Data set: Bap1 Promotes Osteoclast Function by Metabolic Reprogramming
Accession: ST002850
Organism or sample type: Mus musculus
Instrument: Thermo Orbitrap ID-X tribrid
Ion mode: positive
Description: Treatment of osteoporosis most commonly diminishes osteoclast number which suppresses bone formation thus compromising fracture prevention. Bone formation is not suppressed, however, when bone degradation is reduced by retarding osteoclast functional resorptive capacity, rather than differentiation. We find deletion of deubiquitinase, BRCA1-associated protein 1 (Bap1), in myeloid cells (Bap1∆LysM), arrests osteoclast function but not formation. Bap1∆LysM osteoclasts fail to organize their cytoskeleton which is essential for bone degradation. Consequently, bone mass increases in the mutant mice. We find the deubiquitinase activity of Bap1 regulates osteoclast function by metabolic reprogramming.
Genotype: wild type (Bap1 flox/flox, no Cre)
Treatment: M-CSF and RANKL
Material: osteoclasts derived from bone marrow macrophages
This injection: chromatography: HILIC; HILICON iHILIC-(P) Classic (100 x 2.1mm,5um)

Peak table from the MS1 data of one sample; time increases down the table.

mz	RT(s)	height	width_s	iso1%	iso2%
300.202	444	5.6e3	23	-	-
138.091	446	1.6e5	17	-	-
723.036	446	8.0e4	11	118	-
358.221	446	4.2e4	13	-	-
668.201	446	2.1e4	11	-	-
542.529	446	2.0e4	8	82	-
334.604	446	1.9e4	8	-	-
123.067	446	1.6e4	109	-	-
812.374	446	1.3e4	9	-	-
152.107	446	8.7e3	92	-	-
813.042	446	8.5e3	11	-	-
500.295	446	8.3e3	9	-	-
169.097	446	7.9e3	90	-	-
319.173	446	7.5e3	8	-	-
364.080	446	6.5e3	8	-	-
152.057	448	1.2e5	9	-	-
727.123	448	2.8e4	8	-	-
152.071	448	1.6e4	137	-	-
365.062	448	1.5e4	11	-	-
542.780	448	1.4e4	9	-	-
366.096	448	1.4e4	8	-	-
143.082	448	1.1e4	116	-	-
103.955	448	1.0e4	71	-	-
233.150	448	1.0e4	8	-	-
149.071	448	6.9e3	38	-	-
180.138	448	6.7e3	71	-	-
69.045	448	5.5e3	32	-	-
386.047	450	1.1e5	11	13	-
204.134	450	1.1e5	11	13	-
291.130	450	5.5e4	8	-	-
287.177	450	2.8e4	9	-	-
298.137	450	2.7e4	9	-	-
287.146	450	1.9e4	8	-	-
356.211	450	1.8e4	9	-	-
147.113	450	1.8e4	17	-	-
442.043	450	1.7e4	11	-	-
190.107	450	1.6e4	99	-	-
277.151	450	9.7e3	11	-	-
121.101	450	8.2e3	59	-	-
940.070	450	4.8e3	9	-	-
